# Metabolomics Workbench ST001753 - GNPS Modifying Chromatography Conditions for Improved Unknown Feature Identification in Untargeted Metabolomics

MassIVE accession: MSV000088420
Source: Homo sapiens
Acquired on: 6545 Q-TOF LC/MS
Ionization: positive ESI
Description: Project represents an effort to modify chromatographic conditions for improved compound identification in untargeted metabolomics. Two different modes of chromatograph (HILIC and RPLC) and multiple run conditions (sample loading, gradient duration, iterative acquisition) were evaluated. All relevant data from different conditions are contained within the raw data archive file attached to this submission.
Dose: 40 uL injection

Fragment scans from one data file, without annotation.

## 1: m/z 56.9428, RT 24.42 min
55.9134=0.014;55.9348=1.000;56.0498=0.182;56.9427=0.386;56.9645=0.173

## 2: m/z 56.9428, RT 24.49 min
55.9347=1.000;56.0500=0.145;56.9426=0.369;56.9652=0.172;57.0536=0.031

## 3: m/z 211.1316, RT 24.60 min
70.0664=0.253;117.0728=0.276;127.0981=0.180;131.0865=0.088;133.0994=0.126;148.9353=0.156;151.8604=0.125;167.0391=0.091;175.1138=0.090;211.1299=1.000

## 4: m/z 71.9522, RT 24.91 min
41.0389=0.138;42.0343=0.394;44.0500=0.064;55.0545=0.143;55.9342=0.139;56.0490=0.204;56.0910=0.078;57.0319=0.064;57.0577=0.593;71.9523=1.000

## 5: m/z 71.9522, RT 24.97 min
40.2189=0.020;42.0341=0.512;44.0499=0.123;53.0384=0.093;55.0556=0.278;55.9356=0.302;55.9575=0.317;56.0490=0.135;57.0574=0.386;71.9522=1.000

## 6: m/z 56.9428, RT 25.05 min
41.0256=0.026;41.0389=0.072;42.0329=0.027;56.9421=1.000

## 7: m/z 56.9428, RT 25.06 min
55.9347=1.000;56.0283=0.006;56.0498=0.176;56.9426=0.228;56.9651=0.166;57.0532=0.012

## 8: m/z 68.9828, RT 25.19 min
40.8440=0.188;41.0387=0.865;42.0340=1.000;42.0606=0.044;42.1910=0.252

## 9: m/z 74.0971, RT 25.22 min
42.0337=0.226;44.0485=0.218;44.0746=0.010;45.0584=0.039;46.0650=1.000;49.9867=0.088;55.9334=0.170;57.0342=0.164;57.2722=0.122;74.0975=0.027

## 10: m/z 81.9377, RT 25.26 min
49.9461=0.265;51.0219=0.195;54.0343=0.737;55.0556=1.000;67.0408=0.521;77.0365=0.263;79.0489=0.209

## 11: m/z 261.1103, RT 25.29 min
86.0994=0.257;110.0714=0.226;117.9582=0.405;151.8627=0.306;171.8729=0.427;183.0782=0.485;185.0512=0.254;188.8171=0.281;221.0144=0.253;261.1084=1.000

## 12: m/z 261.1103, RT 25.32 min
84.0424=0.356;96.9384=0.383;120.9728=0.415;129.1034=0.619;155.8690=0.413;164.8730=0.519;198.9759=0.286;243.2108=0.386;259.0659=0.360;261.1108=1.000

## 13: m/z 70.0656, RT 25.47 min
43.0434=0.233;43.0533=0.164;53.9393=0.169;63.8706=0.035;67.9598=0.040;68.0486=0.011;70.0655=1.000

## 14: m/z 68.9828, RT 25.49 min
40.4942=1.000;68.9813=0.134

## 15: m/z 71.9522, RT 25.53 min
42.0340=0.253;42.2542=0.057;53.9658=0.043;55.0560=0.289;55.9343=0.089;55.9569=0.221;56.0504=0.139;57.0574=0.346;69.0535=0.078;71.9520=1.000

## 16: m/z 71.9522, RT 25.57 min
42.0350=0.118;43.9526=0.130;44.0908=0.016;55.0533=0.104;55.9351=0.127;55.9571=0.044;56.0492=0.301;57.0578=0.933;57.4197=0.067;71.9521=1.000

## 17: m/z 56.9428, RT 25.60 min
41.0248=0.040;42.0341=0.070;56.9426=1.000

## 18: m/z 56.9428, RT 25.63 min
41.0389=0.023;56.9426=1.000

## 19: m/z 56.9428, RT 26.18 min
40.0180=0.017;42.0328=0.025;56.9425=1.000

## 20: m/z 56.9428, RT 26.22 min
41.0375=0.016;42.0339=0.022;56.9426=1.000

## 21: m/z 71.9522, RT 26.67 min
42.0339=0.089;44.0503=0.205;55.0538=0.146;55.9345=0.151;55.9576=0.101;56.0498=0.155;56.3534=0.035;57.0578=0.372;70.0652=0.061;71.9520=1.000

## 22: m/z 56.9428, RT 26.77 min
55.9348=1.000;56.0494=0.081;56.9425=0.253;56.9649=0.111;57.0525=0.020

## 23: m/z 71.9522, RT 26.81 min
42.0345=0.204;42.1206=0.023;44.0502=0.030;55.0544=0.178;55.9346=0.177;55.9569=0.018;56.0513=0.194;56.5859=0.018;57.0577=0.676;71.9520=1.000

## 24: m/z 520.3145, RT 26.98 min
45.0344=0.057;73.0646=0.101;89.0583=0.060;115.0559=1.000;117.0922=0.042;158.0859=0.048;159.0820=0.897;203.1085=0.661;247.1363=0.103;520.3134=0.049

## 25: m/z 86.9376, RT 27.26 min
40.9699=0.044;43.0184=0.066;43.0543=0.343;44.0483=0.043;44.9914=0.043;56.9424=0.185;59.0267=0.026;69.9342=1.000;69.9599=0.019;70.9412=0.355

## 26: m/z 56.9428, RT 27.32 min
55.9347=1.000;56.0499=0.176;56.9425=0.286;56.9652=0.217;57.0530=0.033

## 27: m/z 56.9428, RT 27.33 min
55.9348=1.000;56.0502=0.092;56.9422=0.272;56.9648=0.102;57.0459=0.014;57.0537=0.012

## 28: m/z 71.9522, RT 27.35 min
40.3068=0.046;42.0336=0.150;44.0509=0.118;53.0370=0.065;55.0543=0.185;55.9343=0.241;55.9562=0.096;56.1763=0.019;57.0579=0.399;71.9516=1.000

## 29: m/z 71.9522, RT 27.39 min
40.0712=0.034;42.0338=0.155;44.0501=0.112;53.0399=0.066;55.0540=0.191;55.9347=0.207;55.9563=0.082;56.0495=0.084;57.0578=0.219;71.9526=1.000

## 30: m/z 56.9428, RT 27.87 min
55.9347=1.000;56.0492=0.132;56.9423=0.192;56.9650=0.171;57.0465=0.022

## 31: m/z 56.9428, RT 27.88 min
55.9347=1.000;56.0501=0.081;56.9423=0.236;56.9651=0.108;57.0533=0.009

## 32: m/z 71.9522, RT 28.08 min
41.0390=0.034;42.0346=0.175;55.0541=0.171;55.0763=0.006;55.9350=0.299;55.9570=0.150;55.9782=0.007;56.0498=0.172;57.0583=0.301;71.9518=1.000

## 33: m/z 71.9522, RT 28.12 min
40.9708=0.030;42.0332=0.062;44.0502=0.065;55.0539=0.055;55.9360=0.088;55.9566=0.086;56.0501=0.124;56.8503=0.011;57.0579=0.279;71.9518=1.000

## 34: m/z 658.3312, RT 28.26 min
86.0956=0.025;88.0380=0.015;166.0847=0.018;408.2332=0.017;486.0913=0.021;613.0274=0.016;613.3024=0.028;630.3360=0.132;640.3106=0.047;658.3282=1.000

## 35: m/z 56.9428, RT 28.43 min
41.0271=0.060;41.0375=0.039;56.9420=1.000

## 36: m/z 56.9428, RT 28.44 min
42.0295=0.044;42.4906=0.068;54.9369=0.016;56.9419=1.000

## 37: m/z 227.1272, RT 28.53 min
45.0326=0.499;61.0480=0.591;85.9448=0.726;97.0653=0.453;107.0476=0.734;140.9958=0.503;149.0953=0.494;162.9798=0.464;167.8595=1.000;171.0827=0.442

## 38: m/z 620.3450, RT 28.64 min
60.0571=0.016;70.0657=0.050;175.1167=0.045;357.7234=0.036;425.2373=0.015;611.3287=0.030;611.8311=0.027;612.3265=0.016;612.3477=0.015;620.3449=1.000

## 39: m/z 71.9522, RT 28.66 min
42.0347=0.218;44.0490=0.233;53.0387=0.041;55.0542=0.275;55.9344=0.326;55.9571=0.382;56.0497=0.125;57.0576=0.796;57.0888=0.019;71.9519=1.000

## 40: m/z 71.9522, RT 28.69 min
40.1673=0.026;42.0341=0.381;44.0500=0.029;55.0545=0.159;55.9342=0.036;55.9574=0.062;56.0486=0.065;57.0578=0.365;70.0635=0.064;71.9522=1.000

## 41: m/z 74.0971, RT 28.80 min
44.0498=0.461;44.0808=0.016;45.0570=0.209;46.0656=1.000;46.0966=0.014;55.9337=0.033;56.9347=0.663;56.9605=0.019;57.1943=0.016;74.0968=0.726

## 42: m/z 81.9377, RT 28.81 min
40.9876=1.000;52.0261=0.905;55.0403=0.397

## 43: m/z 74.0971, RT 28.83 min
42.0341=0.228;44.0499=0.219;45.0578=0.345;46.0652=1.000;49.9877=0.096;55.9572=0.041;56.0503=0.077;56.9352=0.641;58.0655=0.095;74.0952=0.113

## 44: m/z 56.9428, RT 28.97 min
55.9345=1.000;56.0496=0.082;56.9423=0.270;56.9649=0.205;57.0536=0.016

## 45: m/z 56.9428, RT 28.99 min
41.0255=0.052;42.0344=0.074;56.9419=1.000

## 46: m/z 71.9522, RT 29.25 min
40.2196=0.018;42.0338=0.202;44.0498=0.152;55.0550=0.072;55.9337=0.041;56.0491=0.122;56.1943=0.034;57.0337=0.026;57.0579=0.369;71.9519=1.000

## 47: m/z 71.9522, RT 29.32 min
40.0198=0.009;42.0344=0.306;42.0597=0.009;44.0498=0.127;55.0537=0.086;55.9352=0.150;55.9571=0.205;56.0493=0.172;57.0576=0.252;71.9525=1.000

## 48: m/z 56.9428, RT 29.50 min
41.0386=0.077;56.9422=1.000

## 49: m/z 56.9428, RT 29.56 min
42.0340=0.028;56.9426=1.000

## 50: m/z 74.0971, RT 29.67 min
40.9877=0.378;41.9584=0.199;44.0497=1.000;46.0655=0.552;47.9524=0.161;56.0484=0.231;56.9354=0.578;57.1001=0.034;57.9344=0.175;74.0973=0.443

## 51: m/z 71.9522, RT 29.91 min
40.1180=0.014;42.0347=0.198;44.0481=0.083;55.0547=0.289;55.9346=0.194;55.9562=0.194;56.0493=0.016;56.9346=0.071;57.0576=0.951;71.9516=1.000

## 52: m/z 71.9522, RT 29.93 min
42.0336=0.149;44.0504=0.093;45.0334=0.025;53.1068=0.016;55.0547=0.135;55.9343=0.207;55.9573=0.158;56.0494=0.052;57.0569=0.110;71.9521=1.000

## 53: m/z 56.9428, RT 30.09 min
42.0342=0.022;56.9427=1.000

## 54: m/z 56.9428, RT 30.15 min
42.0331=0.023;54.9375=0.021;56.9423=1.000

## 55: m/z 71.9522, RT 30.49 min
41.0397=0.107;42.0335=0.129;44.0502=0.105;53.0378=0.061;55.0546=0.181;55.9348=0.228;56.0477=0.043;56.2357=0.016;57.0578=0.125;71.9520=1.000

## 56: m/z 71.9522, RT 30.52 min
42.0349=0.030;44.0125=0.102;44.0498=0.205;53.0401=0.143;55.0543=0.699;55.9350=0.404;55.9565=0.110;56.0492=0.253;57.0574=0.358;71.9517=1.000

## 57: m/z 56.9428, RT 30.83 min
42.0331=0.050;54.9369=0.042;56.9422=1.000

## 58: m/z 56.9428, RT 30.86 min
42.0334=0.058;56.9422=1.000

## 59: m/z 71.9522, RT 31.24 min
42.0341=0.065;55.0529=0.027;55.9336=0.047;55.9565=0.080;56.0502=0.150;56.9652=0.023;57.0581=0.199;71.9517=1.000

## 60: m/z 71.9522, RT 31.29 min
40.0520=0.009;40.1335=0.024;42.0341=0.202;42.0595=0.006;55.0534=0.085;55.9356=0.092;55.9572=0.196;56.0490=0.281;57.0553=0.032;71.9523=1.000

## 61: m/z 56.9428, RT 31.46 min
42.0328=0.055;56.9421=1.000

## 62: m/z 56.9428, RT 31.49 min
55.9346=1.000;55.9650=0.016;55.9910=0.007;56.0501=0.196;56.9425=0.302;56.9650=0.130

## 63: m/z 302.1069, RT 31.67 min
136.0751=0.065;162.0549=0.148;186.0907=0.039;200.1070=0.044;211.0758=0.038;214.0871=0.109;228.1025=0.204;241.0905=0.051;256.0988=1.000;284.0912=0.104

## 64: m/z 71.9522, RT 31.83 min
42.0348=0.250;44.0497=0.214;55.0547=0.123;55.9343=0.201;55.9554=0.033;56.0488=0.076;56.9604=0.013;57.0573=0.234;57.0875=0.015;71.9518=1.000

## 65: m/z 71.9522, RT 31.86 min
42.0336=0.140;44.0493=0.096;55.0550=0.099;55.9353=0.198;55.9573=0.069;56.0494=0.017;57.0571=0.187;57.2213=0.019;70.0644=0.048;71.9520=1.000

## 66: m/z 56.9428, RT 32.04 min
55.9348=1.000;56.0498=0.127;56.9426=0.295;56.9654=0.138;57.0533=0.017

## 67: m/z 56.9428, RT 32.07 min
41.0266=0.087;42.0333=0.104;56.9423=1.000

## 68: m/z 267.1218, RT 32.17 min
56.9435=0.073;56.9652=0.110;84.9722=0.064;122.9894=0.089;151.0340=0.053;152.9971=0.050;153.0358=0.052;183.0416=0.050;207.0862=0.163;267.1203=1.000

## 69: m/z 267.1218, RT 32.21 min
57.0704=0.078;161.0960=0.070;163.0891=0.101;163.1071=0.096;167.8629=0.093;182.0478=0.072;183.8762=0.114;195.0095=0.075;249.1471=0.068;267.1205=1.000

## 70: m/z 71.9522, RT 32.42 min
42.0343=0.083;43.0169=0.048;44.0508=0.245;55.0552=0.407;55.9350=0.327;55.9580=0.079;56.0513=0.067;57.0576=0.466;58.0649=0.071;71.9518=1.000

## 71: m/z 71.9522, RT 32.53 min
42.0351=0.195;42.3284=0.016;43.0178=0.067;44.0493=0.171;55.0547=0.231;55.9345=0.419;55.9567=0.087;56.0492=0.140;57.0575=0.251;71.9521=1.000

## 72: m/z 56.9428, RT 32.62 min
41.0254=0.035;56.9426=1.000

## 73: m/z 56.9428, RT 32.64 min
55.9348=1.000;56.0501=0.115;56.9427=0.219;56.9657=0.091;57.0530=0.017

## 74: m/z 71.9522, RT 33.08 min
40.1932=0.023;42.0338=0.077;44.0489=0.070;53.0386=0.032;55.0543=0.078;55.9343=0.061;55.9575=0.117;56.0459=0.029;57.0582=0.172;71.9523=1.000

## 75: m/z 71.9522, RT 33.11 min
40.9707=0.036;42.0341=0.076;44.0499=0.202;44.1924=0.013;55.0545=0.099;55.9355=0.096;55.9566=0.091;56.0494=0.087;57.0578=0.215;71.9521=1.000

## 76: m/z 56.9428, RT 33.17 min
55.9347=1.000;56.0505=0.110;56.9424=0.342;56.9650=0.132

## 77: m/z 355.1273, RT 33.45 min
150.0278=0.059;151.0339=0.058;228.0841=0.063;279.1101=0.372;296.0867=0.074;311.1130=0.139;323.0996=1.000;324.1049=0.105;325.1126=0.060;355.1230=0.185

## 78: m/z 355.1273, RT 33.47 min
120.0820=0.045;151.0347=0.074;228.0627=0.123;229.0698=0.153;279.1109=0.514;311.1104=0.086;312.1220=0.060;323.0993=1.000;324.1030=0.073;355.1243=0.275

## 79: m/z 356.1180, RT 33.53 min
58.9602=0.167;99.0825=0.164;129.1029=0.236;151.0359=0.247;228.0614=0.601;229.0723=1.000;268.1529=0.180;280.7882=0.195;324.0987=0.514;338.0959=0.170

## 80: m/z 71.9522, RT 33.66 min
42.0341=0.154;44.0516=0.026;53.0364=0.017;55.0541=0.088;55.9334=0.116;55.9571=0.067;56.0502=0.160;57.0584=0.259;71.9520=1.000

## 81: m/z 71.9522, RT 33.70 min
42.0353=0.062;44.0502=0.141;44.9936=0.035;55.0552=0.342;55.9346=0.349;55.9577=0.063;56.0495=0.288;56.2124=0.014;57.0570=0.143;71.9520=1.000

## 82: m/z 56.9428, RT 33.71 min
43.0183=0.034;56.9423=1.000

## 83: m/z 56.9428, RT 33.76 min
55.9347=1.000;56.0497=0.150;56.9426=0.298;56.9644=0.106;57.0519=0.008

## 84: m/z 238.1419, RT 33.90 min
50.9528=0.506;56.9426=0.516;86.0958=0.709;119.0841=0.610;161.0553=0.587;165.0547=0.574;174.9138=0.408;179.0712=0.708;180.0798=0.660;193.0872=1.000

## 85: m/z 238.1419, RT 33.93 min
57.0340=0.165;77.0379=0.228;109.0257=0.256;133.0438=0.188;148.9350=0.184;167.0030=0.198;179.0739=0.167;180.0804=1.000;193.0469=0.240;193.0800=0.498

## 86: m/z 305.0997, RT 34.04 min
120.0805=0.174;164.8712=0.454;182.8784=0.200;191.0538=0.290;201.8701=0.296;202.0643=0.265;233.8375=0.395;255.0165=0.317;287.0845=0.174;305.1019=1.000

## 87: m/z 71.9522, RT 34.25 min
40.0962=0.011;42.0340=0.105;55.0536=0.125;55.9577=0.132;56.0506=0.214;57.0577=0.377;71.9518=1.000

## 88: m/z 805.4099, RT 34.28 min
159.0921=0.091;316.1290=0.071;457.1689=0.044;639.2832=0.059;646.3168=0.048;656.3053=0.111;674.3138=0.183;731.0593=0.041;788.3901=0.066;805.4070=1.000

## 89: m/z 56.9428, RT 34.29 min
55.9346=1.000;56.0495=0.190;56.9419=0.234;56.9648=0.114;57.0575=0.015

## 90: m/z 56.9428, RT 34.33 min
42.0327=0.049;54.0326=0.041;56.9419=1.000

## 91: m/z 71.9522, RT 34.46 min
43.9826=0.068;44.0503=0.046;55.0541=0.068;55.9341=0.215;55.9571=0.157;56.0498=0.156;57.0571=0.570;70.0638=0.118;70.0822=0.019;71.9520=1.000

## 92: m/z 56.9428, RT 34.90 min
41.0246=0.022;56.9422=1.000

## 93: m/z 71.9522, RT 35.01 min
40.0366=0.014;42.0364=0.018;43.0185=0.032;44.0498=0.050;53.0387=0.030;55.9345=0.102;55.9567=0.023;56.0486=0.024;57.0567=0.140;71.9518=1.000

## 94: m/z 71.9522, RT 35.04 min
40.0370=0.032;42.0345=0.175;44.0496=0.252;48.0468=0.013;55.0538=0.090;55.9326=0.040;55.9562=0.101;56.0505=0.136;57.0581=0.273;71.9518=1.000

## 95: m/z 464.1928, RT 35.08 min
137.0605=0.068;203.0698=0.457;288.1596=1.000;289.1614=0.084;363.2943=0.044;370.9950=0.029;371.0426=0.046;376.1730=0.034;413.7953=0.029;464.1922=0.185

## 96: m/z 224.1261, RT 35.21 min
77.0377=1.000;78.0346=0.911;79.0525=0.583;93.0677=0.702;107.0466=0.636;110.9883=0.663;129.9172=0.447;146.9190=0.345;147.0408=0.347;186.8380=0.408

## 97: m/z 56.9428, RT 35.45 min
42.0331=0.048;56.9425=1.000

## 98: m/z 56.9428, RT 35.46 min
55.9347=1.000;56.0496=0.198;56.9425=0.300;56.9651=0.200;57.0763=0.005

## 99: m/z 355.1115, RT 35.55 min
64.9758=0.025;70.0673=0.029;120.0825=0.035;132.0802=1.000;133.0876=0.181;180.0244=0.021;187.0778=0.020;305.1565=0.022;311.1138=0.026;355.1115=0.917

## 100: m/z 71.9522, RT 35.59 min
42.0335=0.222;43.0416=0.076;44.0136=0.120;55.0551=0.384;55.9345=0.171;55.9563=0.328;56.0498=0.307;56.9343=0.078;57.0577=0.213;71.9516=1.000

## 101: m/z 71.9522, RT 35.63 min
42.0341=0.058;44.0490=0.022;50.7290=0.017;55.0552=0.102;55.9346=0.069;55.9574=0.110;56.0493=0.170;57.0584=0.165;57.2077=0.018;71.9520=1.000

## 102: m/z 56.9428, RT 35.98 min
55.9347=1.000;56.0502=0.114;56.9425=0.161;56.9645=0.087;57.0143=0.019;57.0539=0.019

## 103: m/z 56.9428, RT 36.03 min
41.0252=0.036;55.0417=0.023;56.9425=1.000

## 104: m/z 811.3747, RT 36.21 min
110.0701=0.030;166.0627=0.027;251.1480=0.071;437.2303=0.063;561.2315=0.023;566.2742=0.035;783.3716=0.027;793.3615=0.257;794.3652=0.070;811.3720=1.000

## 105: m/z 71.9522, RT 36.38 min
40.1514=0.018;42.0345=0.158;43.9503=0.013;44.0501=0.049;53.0392=0.045;55.0542=0.160;55.9344=0.090;55.9565=0.084;57.0568=0.194;71.9520=1.000

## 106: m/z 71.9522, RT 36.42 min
42.0333=0.037;44.0498=0.139;53.9393=0.055;55.0556=0.201;55.9343=0.173;55.9572=0.075;56.0498=0.153;57.0575=0.191;57.5158=0.021;71.9519=1.000

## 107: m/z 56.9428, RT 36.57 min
41.0249=0.023;42.0348=0.059;56.9421=1.000

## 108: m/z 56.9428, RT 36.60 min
55.9349=1.000;56.0503=0.132;56.0812=0.006;56.9425=0.291;56.9654=0.148;57.0533=0.033

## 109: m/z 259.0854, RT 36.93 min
51.9404=0.511;68.9638=0.228;84.9377=0.196;84.9581=0.265;138.8866=0.192;164.8714=1.000;184.8648=0.398;185.8635=0.223;194.8811=0.249;259.0894=0.351

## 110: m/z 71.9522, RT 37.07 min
42.0337=0.110;42.0404=0.064;44.0132=0.059;55.0541=0.165;55.9349=0.156;55.9580=0.186;56.0489=0.107;57.0577=0.241;57.2444=0.010;71.9521=1.000

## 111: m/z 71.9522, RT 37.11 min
42.0346=0.203;43.0426=0.040;44.0490=0.112;55.0549=0.108;55.9344=0.116;55.9572=0.093;56.0177=0.067;56.0488=0.085;57.0583=0.267;71.9518=1.000

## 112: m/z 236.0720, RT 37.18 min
84.9568=1.000;96.9377=0.977;112.8973=0.922;120.9728=0.347;131.0654=0.382;136.0839=0.505;149.0608=0.429;160.0142=0.661;162.8328=0.388;181.0596=0.371

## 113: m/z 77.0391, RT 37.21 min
44.9904=0.482;46.9864=0.462;49.0077=0.499;50.0164=0.879;50.0428=0.073;51.0231=1.000;51.0491=0.025;55.9338=0.617;55.9564=0.652

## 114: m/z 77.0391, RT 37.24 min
44.9911=0.415;51.0101=0.292;51.0236=1.000;51.0515=0.031

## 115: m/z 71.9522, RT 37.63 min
42.0341=0.140;44.0498=0.068;53.0381=0.031;55.0542=0.193;55.9348=0.217;55.9549=0.024;56.0482=0.060;57.0580=0.035;71.9520=1.000

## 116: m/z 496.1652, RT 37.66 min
70.0643=0.068;100.1111=0.076;159.0272=0.070;202.0617=0.083;259.0399=0.142;320.1307=1.000;321.1320=0.204;362.1446=0.142;466.2063=0.084;496.1614=0.822

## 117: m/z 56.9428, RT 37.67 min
42.0336=0.020;56.9426=1.000

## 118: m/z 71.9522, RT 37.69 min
41.0389=0.097;42.0339=0.156;44.0493=0.033;55.0539=0.064;55.9340=0.048;55.9569=0.035;56.0494=0.256;57.0578=0.169;69.9360=0.062;71.9521=1.000
